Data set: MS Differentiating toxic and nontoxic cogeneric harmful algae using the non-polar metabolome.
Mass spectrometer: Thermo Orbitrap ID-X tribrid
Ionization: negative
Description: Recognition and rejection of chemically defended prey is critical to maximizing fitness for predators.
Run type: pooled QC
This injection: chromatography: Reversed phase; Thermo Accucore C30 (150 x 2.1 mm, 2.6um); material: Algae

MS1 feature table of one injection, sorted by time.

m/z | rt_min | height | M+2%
619.494 | 2.59 | 1.3e5 | -
507.443 | 2.60 | 4.8e5 | -
897.504 | 2.60 | 4.7e5 | -
767.450 | 2.60 | 3.5e5 | -
927.512 | 2.60 | 3.5e5 | -
977.599 | 2.60 | 1.8e5 | -
773.440 | 2.60 | 1.4e5 | -
505.427 | 2.61 | 2.6e5 | -
651.557 | 2.61 | 1.7e5 | -
590.427 | 2.61 | 1.7e5 | -
678.495 | 2.61 | 1.4e5 | -
767.511 | 2.62 | 3.3e5 | -
596.497 | 2.62 | 2.6e5 | -
477.344 | 2.62 | 2.1e5 | -
837.537 | 2.62 | 1.9e5 | -
619.345 | 2.62 | 1.9e5 | -
1162.920 | 2.62 | 1.9e5 | -
883.590 | 2.62 | 1.8e5 | -
853.579 | 2.62 | 1.5e5 | -
597.510 | 2.62 | 1.4e5 | -
855.559 | 2.62 | 1.4e5 | -
711.448 | 2.63 | 8.5e5 | -
355.321 | 2.63 | 7.9e5 | -
459.363 | 2.63 | 6.6e5 | -
159.975 | 2.63 | 5.8e5 | -
1112.923 | 2.63 | 5.2e5 | -
425.400 | 2.63 | 4.6e5 | -
223.029 | 2.63 | 4.5e5 | -
475.328 | 2.63 | 4.1e5 | -
683.428 | 2.63 | 3.5e5 | -
166.040 | 2.63 | 2.4e5 | -
667.552 | 2.63 | 2.4e5 | -
709.562 | 2.63 | 2.3e5 | -
483.443 | 2.63 | 2.2e5 | -
768.454 | 2.63 | 2.1e5 | -
723.484 | 2.63 | 1.8e5 | -
389.094 | 2.63 | 1.8e5 | -
1033.575 | 2.63 | 1.8e5 | -
655.396 | 2.63 | 1.6e5 | -
649.541 | 2.63 | 1.3e5 | -
687.448 | 2.64 | 8.5e5 | -
387.097 | 2.64 | 8.0e5 | -
719.149 | 2.64 | 4.5e5 | 64
356.158 | 2.64 | 3.8e5 | -
569.478 | 2.64 | 3.5e5 | -
314.078 | 2.64 | 3.5e5 | -
377.312 | 2.64 | 3.2e5 | -
898.508 | 2.64 | 2.8e5 | -
913.509 | 2.64 | 2.3e5 | -
297.047 | 2.64 | 2.0e5 | -
739.418 | 2.64 | 1.9e5 | -
679.552 | 2.64 | 1.9e5 | -
723.578 | 2.64 | 1.9e5 | -
167.037 | 2.64 | 1.7e5 | -
929.515 | 2.64 | 1.5e5 | -
463.311 | 2.64 | 1.4e5 | -
899.585 | 2.65 | 5.4e5 | -
1014.535 | 2.65 | 3.7e5 | -
881.509 | 2.65 | 3.4e5 | -
1045.528 | 2.65 | 2.9e5 | -
688.483 | 2.65 | 2.3e5 | -
562.414 | 2.65 | 1.8e5 | -
771.427 | 2.65 | 1.6e5 | -
895.554 | 2.65 | 5.9e5 | -
992.522 | 2.65 | 5.2e5 | -
1863.069 | 2.65 | 3.7e5 | -
1185.768 | 2.65 | 3.1e5 | -
231.932 | 2.65 | 2.6e5 | -
1911.082 | 2.65 | 2.5e5 | -
788.486 | 2.65 | 2.4e5 | -
698.485 | 2.66 | 3.9e5 | -
673.344 | 2.66 | 1.7e5 | -
668.482 | 2.66 | 1.5e5 | -
738.516 | 2.66 | 1.4e5 | -
656.456 | 2.66 | 1.4e5 | -
902.549 | 2.67 | 4.6e5 | -
255.233 | 2.67 | 4.0e5 | -
755.474 | 2.67 | 3.3e5 | -
984.260 | 2.67 | 2.3e5 | -
966.917 | 2.67 | 2.2e5 | -
927.634 | 2.67 | 1.8e5 | -
680.474 | 2.67 | 1.6e5 | -
597.391 | 2.68 | 3.9e5 | -
930.517 | 2.68 | 2.9e5 | -
891.657 | 2.68 | 2.3e5 | -
695.453 | 2.69 | 1.6e5 | -
672.488 | 2.69 | 1.3e5 | -
1044.524 | 2.70 | 7.4e5 | -
688.451 | 2.70 | 4.4e5 | -
281.249 | 2.70 | 2.9e5 | -
643.396 | 2.70 | 2.4e5 | -
853.580 | 2.70 | 1.8e5 | -
620.456 | 2.70 | 1.8e5 | -
1017.471 | 2.70 | 1.8e5 | -
737.594 | 2.70 | 1.5e5 | -
717.435 | 2.70 | 1.4e5 | -
652.479 | 2.70 | 1.4e5 | -
838.605 | 2.71 | 2.3e5 | -
720.456 | 2.71 | 2.2e5 | -
774.574 | 2.71 | 1.9e5 | -
